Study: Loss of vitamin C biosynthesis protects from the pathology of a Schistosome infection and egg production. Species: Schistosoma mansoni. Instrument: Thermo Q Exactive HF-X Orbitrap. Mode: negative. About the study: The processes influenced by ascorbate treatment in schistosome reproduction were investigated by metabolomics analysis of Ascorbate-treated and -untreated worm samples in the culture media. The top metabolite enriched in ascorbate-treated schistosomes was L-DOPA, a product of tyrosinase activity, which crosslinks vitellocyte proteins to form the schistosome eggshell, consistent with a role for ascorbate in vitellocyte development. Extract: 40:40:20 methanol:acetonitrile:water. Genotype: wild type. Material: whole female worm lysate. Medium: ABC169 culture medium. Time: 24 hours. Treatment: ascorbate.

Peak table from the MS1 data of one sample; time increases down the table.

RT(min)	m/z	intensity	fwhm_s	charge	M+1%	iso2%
13.03	94.993	3.8e5	58	-	-	-
13.03	165.016	3.2e5	7	-	-	-
13.03	165.023	3.1e5	27	-	-	-
13.03	121.054	1.3e5	16	-	-	-
13.03	194.957	1.0e5	25	-	-	-
13.05	100.986	1.4e5	99	-	-	-
13.07	194.910	1.4e5	52	-	-	-
13.09	77.040	9.4e4	10	-	-	-
13.12	196.976	1.1e5	13	-	-	-
13.14	164.979	2.9e5	14	-	-	-
13.16	179.056	1.5e6	16	-	-	-
13.16	134.047	6.9e5	10	-	-	-
13.18	310.915	1.4e5	28	-	-	-
13.20	255.309	8.7e4	35	-	-	-
13.26	165.006	8.4e4	20	-	-	-
13.32	101.061	1.7e6	21	-	-	-
13.32	137.004	1.6e6	22	-	-	-
13.32	165.015	3.1e5	15	-	-	-
13.32	237.092	1.2e5	19	-	-	-
13.34	196.065	8.8e4	54	-	-	-
13.36	158.989	1.5e5	244	-	-	-
13.36	156.994	9.3e4	45	-	-	-
13.38	119.032	9.9e4	25	-	-	-
13.39	101.061	1.9e6	5	-	-	-
13.41	370.881	1.8e5	87	-	-	-
13.41	434.928	8.9e4	72	-	-	-
13.43	179.056	1.4e6	7	-	-	-
13.43	255.308	8.3e4	42	-	-	-
13.45	156.991	1.6e6	15	-	-	-
13.47	165.030	8.5e4	19	-	-	-
13.51	128.035	1.8e6	8	-	-	-
13.51	179.056	1.5e6	17	-	-	-
13.51	75.009	3.3e5	206	-	-	-
13.51	165.015	2.5e5	12	-	-	-
13.53	88.042	9.2e4	23	-	-	-
13.53	255.158	9.0e4	82	-	-	-
13.55	137.004	1.6e6	9	-	-	-
13.55	119.032	8.7e4	36	-	-	-
13.57	165.058	2.9e5	14	-	-	-
13.59	286.912	1.0e5	120	-	-	-
